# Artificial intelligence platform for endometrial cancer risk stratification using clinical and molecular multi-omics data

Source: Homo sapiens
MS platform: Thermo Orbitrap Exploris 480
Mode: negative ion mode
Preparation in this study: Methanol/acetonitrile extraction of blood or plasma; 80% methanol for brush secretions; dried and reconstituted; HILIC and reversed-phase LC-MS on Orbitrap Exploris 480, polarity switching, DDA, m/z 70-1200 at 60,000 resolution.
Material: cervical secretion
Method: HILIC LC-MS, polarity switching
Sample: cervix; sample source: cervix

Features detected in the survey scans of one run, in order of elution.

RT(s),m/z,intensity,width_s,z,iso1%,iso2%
286,75.009,1.9e6,9,1,3,-
286,80.917,3.1e5,17,-,-,-
286,189.031,2.0e5,56,-,-,-
287,74.025,9.3e5,10,-,-,-
287,896.883,2.5e5,6,-,-,-
287,423.162,2.4e5,6,-,-,-
287,160.062,1.5e6,7,1,7,-
287,867.773,3.9e5,14,-,-,-
287,166.008,2.4e5,7,-,-,-
287,152.996,2.3e5,7,-,-,-
287,245.039,1.5e5,6,-,-,-
287,241.145,1.4e5,7,-,-,-
288,869.855,3.6e5,12,1,28,22
289,218.103,1.0e6,5,1,12,-
289,94.539,5.0e5,13,-,-,-
289,948.915,3.4e5,5,1,36,-
289,915.758,1.5e5,9,-,-,-
289,869.771,4.1e5,12,1,21,-
289,938.859,3.7e5,7,1,34,-
289,239.093,1.5e5,25,-,-,-
290,116.929,1.0e6,16,-,-,-
290,868.853,9.9e5,12,-,-,-
290,202.108,6.7e5,6,-,-,-
290,841.833,4.3e5,13,-,-,-
290,150.013,3.0e5,7,-,-,-
290,136.007,2.2e5,7,-,-,-
290,843.834,1.9e5,17,-,-,-
291,103.040,1.6e6,24,-,-,-
291,115.004,5.9e5,23,-,-,-
291,924.860,2.2e5,7,1,90,-
291,267.009,2.1e5,7,-,-,-
291,905.781,1.6e5,9,-,-,-
291,970.885,2.3e6,7,1,31,6
291,200.093,3.7e5,6,-,-,-
292,102.020,1.0e6,16,-,-,-
292,158.082,6.4e5,7,1,15,-
292,128.035,6.2e5,7,-,-,-
292,217.119,3.3e5,13,-,-,-
292,988.895,3.0e5,7,1,31,-
292,165.005,2.5e5,6,-,-,-
